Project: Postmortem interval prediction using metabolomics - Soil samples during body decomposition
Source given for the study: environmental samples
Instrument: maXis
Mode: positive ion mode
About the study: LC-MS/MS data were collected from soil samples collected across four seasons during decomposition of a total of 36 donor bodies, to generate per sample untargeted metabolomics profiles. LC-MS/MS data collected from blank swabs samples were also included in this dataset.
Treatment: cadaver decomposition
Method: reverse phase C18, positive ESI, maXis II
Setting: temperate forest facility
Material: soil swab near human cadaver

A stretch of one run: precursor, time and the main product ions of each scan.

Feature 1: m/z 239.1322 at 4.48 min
(98.984, 100); (163.076, 98); (105.036, 34); (163.035, 9); (206.103, 8); (122.090, 6); (181.127, 6); (118.096, 6); (171.102, 5); (124.024, 5); (161.092, 5); (193.157, 5); (107.093, 4); (157.051, 4); (194.129, 4); (202.162, 4); (116.984, 4); (164.077, 4); (166.999, 4)

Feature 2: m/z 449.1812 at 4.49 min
(449.180, 100); (447.241, 12); (333.084, 7); (245.135, 6); (259.153, 6); (429.247, 5); (411.232, 5); (149.061, 4); (233.075, 4); (447.286, 4); (234.084, 4); (242.142, 3); (189.116, 3); (125.101, 3); (240.124, 3); (447.197, 3); (298.198, 3); (447.172, 2); (189.157, 2); (193.081, 2); (256.874, 2); (190.118, 2); (227.087, 2); (197.140, 2); (204.136, 2); (397.226, 2); (263.100, 2); (202.165, 2)

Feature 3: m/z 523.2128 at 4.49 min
(523.218, 100); (521.305, 42); (463.200, 31); (521.261, 23); (267.160, 21); (163.110, 17); (322.178, 14); (521.215, 13); (403.182, 13); (337.092, 12); (463.136, 12); (176.008, 10); (343.144, 10); (222.152, 9); (262.121, 9); (189.120, 9); (202.127, 9); (249.808, 9); (251.116, 9); (365.136, 9); (464.186, 9); (191.145, 9); (233.060, 9); (283.086, 9); (287.132, 9); (520.305, 8); (237.078, 8); (454.934, 8)

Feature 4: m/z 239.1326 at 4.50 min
(163.077, 100); (98.984, 72); (164.081, 11); (116.998, 10); (141.055, 8); (117.098, 8); (125.100, 8); (105.038, 6); (178.126, 6); (99.073, 6); (109.109, 6); (125.073, 4); (155.013, 4); (139.108, 4); (89.060, 4); (220.122, 4); (105.028, 4); (228.102, 4); (220.163, 4); (233.912, 4); (235.086, 4); (147.127, 3); (211.153, 3); (187.144, 3); (211.132, 3)

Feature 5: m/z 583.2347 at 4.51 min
(583.236, 100); (523.213, 20); (201.124, 19); (463.185, 14); (580.328, 11); (581.290, 10); (337.086, 10); (267.155, 8); (343.151, 8); (403.182, 8); (365.145, 6); (581.375, 6); (524.204, 6); (359.235, 6); (117.087, 5); (101.065, 5); (345.204, 5); (425.129, 5); (161.106, 5); (228.125, 5); (284.090, 5); (430.214, 5); (365.040, 5); (543.166, 5); (141.070, 5); (331.158, 5); (99.048, 5); (293.243, 5)

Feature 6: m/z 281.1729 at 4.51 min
(281.174, 100); (98.987, 94); (263.243, 26); (163.065, 21); (265.254, 19); (171.104, 17); (247.134, 16); (142.093, 15); (155.108, 14); (196.119, 14); (239.147, 14); (214.990, 14); (279.154, 14); (147.083, 14); (125.115, 13); (263.938, 13); (210.074, 13); (261.216, 12); (199.169, 12); (279.065, 11); (223.162, 10); (279.094, 9); (97.103, 8); (167.067, 6); (165.056, 6); (209.027, 4)

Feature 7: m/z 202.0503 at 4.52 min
(202.050, 100); (97.103, 20); (113.074, 19); (139.116, 14); (141.046, 12)

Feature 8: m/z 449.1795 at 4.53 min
(449.182, 100); (229.076, 13); (447.239, 13); (233.085, 12); (333.088, 11); (245.134, 8); (447.188, 8); (211.102, 7); (189.095, 6); (249.153, 6); (192.107, 5); (301.138, 5); (167.096, 5); (391.225, 5); (193.120, 4); (198.091, 4); (227.129, 4); (293.059, 4); (255.157, 4); (235.086, 4); (149.069, 4); (393.213, 4); (97.103, 4); (436.207, 4); (105.035, 4); (225.105, 4); (397.127, 4); (233.060, 4)

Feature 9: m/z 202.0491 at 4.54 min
(202.046, 100); (135.104, 15); (172.953, 11); (190.963, 11); (197.993, 10); (173.089, 4)

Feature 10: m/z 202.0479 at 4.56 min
(202.046, 100); (120.064, 7); (183.066, 7)

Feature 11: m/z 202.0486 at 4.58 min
(202.048, 100); (83.055, 12); (177.952, 11); (172.943, 10); (175.112, 10)

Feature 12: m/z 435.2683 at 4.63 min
(435.268, 100); (433.265, 21); (433.229, 17); (227.131, 9); (228.138, 7); (343.214, 7); (327.138, 7); (291.132, 6); (319.165, 6); (415.231, 6); (163.081, 6); (375.295, 6); (111.107, 6); (189.121, 6); (337.074, 6); (198.184, 5); (336.183, 5); (365.313, 5); (334.185, 5); (359.149, 5); (330.233, 5); (167.123, 5); (205.036, 5); (291.105, 5); (317.840, 4); (341.200, 4); (416.279, 4); (171.101, 4)

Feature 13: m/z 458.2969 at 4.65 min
(442.247, 100); (227.128, 66); (441.228, 58); (415.201, 56); (234.099, 51); (245.131, 50); (327.154, 50); (423.267, 50); (187.039, 48); (249.104, 47); (233.075, 46); (221.067, 46); (435.150, 46); (243.147, 44); (246.124, 44); (439.199, 44); (440.197, 42); (139.109, 42); (196.083, 42); (98.108, 41); (137.096, 41); (449.758, 41); (245.079, 40); (397.191, 40); (239.154, 39); (268.124, 38); (355.195, 36); (456.308, 36)

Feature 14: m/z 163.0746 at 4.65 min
(163.071, 100); (105.033, 49); (121.003, 11); (115.966, 6)

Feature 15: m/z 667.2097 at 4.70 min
(337.103, 100); (353.097, 71); (354.108, 29); (353.187, 21); (609.260, 18); (353.213, 15); (338.113, 10); (309.149, 9); (335.193, 8); (227.138, 8); (365.127, 7); (339.215, 7); (369.172, 6); (549.228, 6); (337.200, 6); (665.303, 6); (335.233, 6); (161.104, 5); (664.383, 5); (352.986, 5); (355.105, 5); (549.203, 5); (665.395, 5); (227.157, 5); (239.173, 5); (351.185, 4); (167.076, 4); (239.113, 4)

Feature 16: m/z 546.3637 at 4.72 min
(337.103, 100); (546.356, 71); (338.106, 22); (233.075, 9); (338.076, 7); (234.079, 7); (261.130, 5); (245.140, 5); (355.113, 5); (189.143, 4); (151.972, 4); (380.186, 4); (511.335, 3); (335.169, 3); (285.173, 3); (131.067, 3); (240.150, 3); (509.208, 3)

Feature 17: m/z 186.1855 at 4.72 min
(186.185, 100); (116.114, 10); (139.045, 8); (95.091, 7); (125.088, 6); (180.114, 6); (145.144, 2)

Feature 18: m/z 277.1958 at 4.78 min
(171.138, 100); (179.089, 6); (275.151, 6); (172.133, 6); (275.102, 6); (81.070, 5); (183.104, 5); (237.122, 5); (249.230, 5); (206.995, 4); (243.205, 3)

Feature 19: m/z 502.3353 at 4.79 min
(502.329, 100); (499.261, 4); (98.985, 4); (261.113, 4); (209.118, 3); (333.181, 3); (165.132, 3); (234.127, 3); (185.043, 3); (202.119, 3); (224.116, 3); (243.142, 3); (144.116, 3); (345.213, 3); (287.100, 3); (267.164, 3); (477.208, 3); (310.205, 3); (227.062, 2); (300.158, 2); (99.078, 2); (197.078, 2); (179.104, 2); (321.155, 2); (447.310, 2); (465.274, 2); (370.197, 2); (500.199, 2)

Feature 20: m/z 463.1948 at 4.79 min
(463.192, 100); (347.114, 15); (461.241, 11); (233.079, 5); (234.068, 4); (443.262, 4); (347.066, 4); (461.289, 4); (273.151, 4); (447.239, 3); (206.057, 3); (125.095, 3); (245.074, 3); (105.020, 3); (227.133, 3); (255.122, 3); (231.146, 3); (255.174, 3); (172.143, 3); (414.182, 3); (190.113, 3); (444.280, 3); (277.131, 3); (432.230, 3); (263.093, 3); (139.074, 3); (241.164, 3); (302.179, 3)

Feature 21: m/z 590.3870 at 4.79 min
(590.385, 100); (337.103, 6); (245.132, 2); (587.283, 2); (205.104, 2); (278.220, 2); (322.176, 2); (329.202, 2); (177.118, 2); (301.243, 2); (133.095, 2); (339.147, 2); (347.133, 2); (211.095, 1); (381.257, 1); (165.055, 1); (333.012, 1); (467.213, 1); (534.347, 1); (183.099, 1); (570.436, 1); (353.236, 1); (287.164, 1); (231.125, 1); (357.070, 1); (163.064, 1); (338.058, 1); (345.146, 1)

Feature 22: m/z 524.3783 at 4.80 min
(198.185, 100); (524.373, 70); (241.180, 28); (522.307, 15); (521.275, 14); (269.140, 14); (521.245, 14); (506.363, 11); (153.089, 11); (169.125, 11); (199.175, 11); (351.183, 11); (291.183, 11); (281.136, 10); (212.101, 10); (233.025, 10); (126.034, 9); (155.065, 9); (127.078, 9); (224.076, 9); (471.328, 9); (167.101, 9); (237.079, 9); (271.197, 9); (125.094, 8); (191.052, 8); (265.143, 8); (309.085, 8)

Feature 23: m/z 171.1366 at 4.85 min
(171.135, 100); (96.988, 11); (153.096, 9); (97.980, 7)

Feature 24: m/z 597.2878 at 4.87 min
(597.288, 100); (595.348, 15); (409.185, 14); (337.101, 11); (429.116, 9); (227.009, 7); (437.208, 6); (103.041, 6); (259.120, 6); (305.101, 6); (193.056, 6); (457.249, 5); (594.273, 5); (394.098, 5); (265.142, 5); (177.108, 5); (293.172, 5); (233.081, 5); (288.250, 5); (388.181, 5); (408.236, 5); (189.118, 5); (110.032, 4); (193.117, 4); (437.177, 4); (557.291, 4); (171.143, 4); (179.069, 4)

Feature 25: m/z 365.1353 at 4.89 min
(365.136, 100); (171.139, 43); (171.111, 5); (363.190, 3); (363.215, 3); (203.098, 3); (247.143, 3); (245.112, 2); (172.124, 2); (99.032, 2); (339.215, 2); (123.083, 2); (193.081, 2); (306.888, 2); (215.026, 2); (167.098, 2); (174.108, 2); (243.108, 2); (171.042, 2); (341.023, 2); (106.076, 1); (243.143, 1); (269.117, 1); (171.075, 1); (341.097, 1); (243.049, 1)

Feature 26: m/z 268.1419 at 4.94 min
(171.139, 100); (233.072, 34); (251.086, 32); (207.049, 31); (251.053, 30); (172.146, 25); (177.121, 24); (137.133, 18); (259.088, 17); (205.074, 16); (189.026, 16); (172.129, 15); (249.131, 15); (254.128, 15); (234.099, 15); (185.106, 14); (196.088, 14); (205.100, 13); (251.157, 13); (178.137, 12); (138.138, 12); (208.038, 12); (232.993, 10); (231.044, 9); (244.073, 9); (231.094, 8); (251.187, 8); (185.048, 8)

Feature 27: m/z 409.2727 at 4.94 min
(171.140, 100); (172.145, 8); (171.085, 8); (206.116, 7); (157.128, 7); (236.872, 7); (137.129, 7); (407.229, 6); (169.017, 6); (191.127, 6); (205.122, 6); (235.157, 6); (99.080, 6); (165.126, 6); (201.051, 6); (255.183, 6); (296.163, 6); (367.120, 6); (221.147, 5); (391.174, 5); (267.128, 5); (253.157, 5); (261.029, 5); (235.131, 5); (253.127, 5); (276.966, 5); (294.027, 5); (311.109, 5)

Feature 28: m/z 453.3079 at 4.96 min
(171.138, 100); (172.139, 14); (453.308, 10); (451.231, 10); (133.089, 10); (111.084, 6); (451.309, 6); (121.097, 5); (399.275, 5); (149.056, 5); (227.074, 5); (183.106, 5); (233.088, 5); (191.108, 5); (291.085, 5); (295.185, 4); (285.099, 4); (135.079, 4); (172.112, 4); (183.033, 4); (185.135, 4); (239.146, 4); (268.162, 4); (285.074, 4); (340.223, 4); (318.160, 4); (198.179, 4); (237.163, 3)

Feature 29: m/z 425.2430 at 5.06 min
(171.136, 100); (133.088, 12); (385.098, 11); (177.099, 11); (180.984, 10); (423.229, 10); (423.151, 8); (283.143, 7); (169.046, 7); (127.114, 7); (237.043, 6); (89.063, 6); (259.138, 6); (207.132, 6); (172.144, 6); (181.093, 6); (297.134, 6); (353.131, 6); (365.082, 6); (409.296, 6); (127.074, 5); (309.179, 5); (353.229, 5); (151.083, 5); (337.112, 5); (389.192, 5); (301.173, 5); (125.051, 5)

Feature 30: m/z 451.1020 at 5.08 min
(449.235, 100); (449.260, 93); (171.142, 91); (449.202, 84); (413.067, 82); (167.097, 76); (198.114, 71); (347.254, 64); (435.272, 61); (327.171, 56); (239.124, 55); (237.135, 54); (293.134, 54); (448.364, 52); (415.227, 51); (139.114, 50); (163.043, 49); (214.144, 49); (298.255, 49); (404.219, 49); (215.164, 47); (415.140, 47); (123.046, 46); (123.120, 46); (161.025, 45); (380.171, 45); (265.111, 43); (333.162, 43)

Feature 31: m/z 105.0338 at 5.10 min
(105.037, 100); (102.531, 5)

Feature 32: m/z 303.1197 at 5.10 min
(267.195, 100); (217.157, 86); (126.142, 83); (266.183, 76); (205.198, 71); (142.099, 70); (287.203, 70); (207.108, 63); (139.108, 59); (261.128, 59); (232.084, 56); (261.013, 51); (183.109, 22); (122.033, 19)

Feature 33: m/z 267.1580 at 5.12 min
(267.157, 100); (235.034, 9); (217.085, 8); (227.097, 8); (123.037, 7); (187.074, 7); (235.083, 7); (98.983, 7); (127.118, 6); (141.100, 6); (183.080, 6); (263.077, 6); (245.128, 6); (249.161, 6); (209.113, 5); (223.094, 5); (245.074, 5); (166.085, 3)

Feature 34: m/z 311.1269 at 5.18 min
(311.127, 100); (269.049, 26); (269.071, 17); (291.191, 14); (275.202, 13); (270.070, 12); (219.118, 9); (295.229, 9); (309.165, 9); (151.113, 8); (196.116, 7); (123.120, 7); (139.099, 7); (143.065, 7); (228.055, 6); (293.222, 6); (291.042, 6); (199.135, 6); (215.165, 6); (99.038, 6); (141.090, 6); (238.105, 6); (295.078, 6); (309.074, 6); (247.220, 5); (229.141, 5); (291.122, 5); (195.138, 5)

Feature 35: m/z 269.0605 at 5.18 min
(269.057, 100); (251.188, 18); (183.163, 16); (267.168, 15); (181.045, 15); (267.244, 14); (101.047, 14); (217.191, 13); (172.074, 13); (95.087, 12); (195.004, 12); (248.238, 10); (210.198, 10); (149.045, 9); (205.203, 9); (213.141, 9); (233.151, 7); (233.187, 6)

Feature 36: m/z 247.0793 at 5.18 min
(247.079, 100); (91.057, 18); (155.014, 16); (207.127, 6); (227.171, 6); (213.114, 6); (124.063, 5); (191.039, 5); (91.040, 3); (189.117, 3)

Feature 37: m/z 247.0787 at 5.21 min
(247.081, 100); (155.014, 49); (89.025, 44); (230.204, 32); (113.102, 32); (124.085, 24); (91.053, 23); (231.140, 23); (206.048, 21); (206.124, 14); (189.099, 14); (91.076, 10); (205.109, 8)

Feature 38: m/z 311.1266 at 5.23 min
(311.122, 100); (291.193, 38); (295.215, 24); (173.105, 22); (149.061, 21); (167.102, 20); (274.162, 19); (154.108, 19); (251.163, 19); (127.079, 17); (127.114, 17); (309.254, 17); (163.107, 16); (181.115, 16); (292.195, 16); (309.063, 16); (275.182, 15); (142.934, 15); (207.138, 14); (222.163, 14); (292.242, 14); (193.154, 13); (99.043, 13); (246.201, 13); (193.201, 13); (257.220, 12); (295.165, 12); (97.037, 12)

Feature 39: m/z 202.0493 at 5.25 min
(202.051, 100); (185.147, 17); (132.098, 15)

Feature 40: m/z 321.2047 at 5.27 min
(321.206, 100); (319.197, 26); (259.167, 20); (279.156, 16); (319.151, 12); (253.206, 10); (167.030, 8); (285.186, 8); (151.080, 8); (155.965, 8); (149.103, 8); (299.160, 7); (273.224, 6); (305.201, 6); (97.063, 6); (177.112, 5); (263.075, 5); (247.129, 5); (245.149, 5); (291.864, 5); (217.137, 5); (301.183, 4); (123.090, 3); (95.984, 3)

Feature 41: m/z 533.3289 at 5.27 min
(533.322, 100); (531.306, 10); (199.179, 5); (321.100, 5); (347.187, 5); (381.146, 4); (530.365, 4); (267.161, 4); (234.093, 4); (321.218, 4); (226.115, 3); (359.190, 3); (91.078, 3); (419.250, 3); (171.118, 3); (334.164, 3); (227.132, 3); (233.093, 3); (247.133, 3); (531.220, 3); (420.329, 3); (514.324, 3); (293.212, 3); (530.322, 3); (291.147, 3); (243.102, 3); (241.147, 2); (335.207, 2)

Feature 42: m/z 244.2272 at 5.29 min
(244.228, 100); (226.201, 17); (189.165, 15); (228.208, 8); (98.069, 7); (228.162, 7); (202.188, 6); (207.180, 6); (190.166, 6); (198.195, 6); (127.113, 6); (227.199, 5); (123.093, 5); (183.098, 4); (190.968, 3); (225.154, 2); (184.174, 2); (225.285, 1)

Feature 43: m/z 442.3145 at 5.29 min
(442.313, 100); (233.079, 10); (167.109, 4); (325.684, 4); (425.282, 3); (173.041, 3); (245.064, 3); (111.079, 3); (349.134, 3); (261.106, 3); (97.029, 3); (157.071, 3); (399.048, 3); (406.168, 2); (173.103, 2); (259.129, 2); (299.260, 2); (361.157, 2); (415.369, 2); (355.227, 2); (424.305, 2); (423.291, 2); (231.089, 2); (151.099, 2); (227.121, 2); (259.011, 2); (315.166, 2); (353.156, 2)

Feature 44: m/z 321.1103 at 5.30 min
(321.108, 100); (191.074, 62); (271.170, 51); (259.160, 45); (235.048, 41); (271.086, 33); (319.194, 32); (181.057, 30); (163.047, 26); (319.162, 24); (161.116, 23); (187.091, 22); (319.308, 22); (174.110, 20); (199.138, 19)

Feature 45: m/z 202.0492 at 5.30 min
(202.050, 100); (99.080, 15); (165.090, 11); (179.007, 10)

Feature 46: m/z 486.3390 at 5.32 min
(486.340, 100); (484.319, 6); (109.100, 5); (131.090, 5); (211.136, 5); (289.197, 4); (217.172, 4); (223.136, 4); (247.104, 4); (484.213, 4); (229.108, 4); (109.057, 4); (183.113, 4); (267.157, 4); (279.144, 4); (468.325, 4); (185.167, 3); (268.143, 3); (247.160, 3); (483.301, 3); (185.146, 3); (251.146, 3); (311.178, 3); (211.101, 3); (294.248, 3); (226.208, 3); (269.169, 3); (359.987, 3)

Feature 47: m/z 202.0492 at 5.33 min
(202.049, 100); (95.087, 16); (175.014, 4)

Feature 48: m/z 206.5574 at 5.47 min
(105.033, 100); (197.017, 25); (106.026, 20); (178.999, 19); (91.053, 18)

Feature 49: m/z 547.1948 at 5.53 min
(337.103, 100); (338.101, 16); (233.081, 13); (545.292, 5); (245.134, 4); (544.329, 3)

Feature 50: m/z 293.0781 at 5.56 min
(293.079, 100); (223.135, 34); (108.050, 31); (184.068, 29); (273.178, 25); (272.077, 23); (134.101, 22); (173.119, 21); (194.072, 20); (277.150, 18); (277.199, 15); (193.103, 12); (291.188, 11); (200.804, 5); (239.179, 5)

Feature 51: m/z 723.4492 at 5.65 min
(723.447, 100); (721.437, 4); (337.104, 3); (663.423, 3); (721.399, 3); (227.210, 2); (551.292, 2); (705.404, 2); (200.175, 2); (705.445, 2); (407.157, 2); (720.465, 2); (339.109, 2); (257.098, 2); (663.365, 2); (176.127, 2); (391.256, 2); (338.102, 2); (408.101, 1); (409.253, 1); (408.198, 1); (407.187, 1); (459.273, 1); (706.398, 1); (135.079, 1); (333.153, 1); (411.226, 1); (343.098, 1)
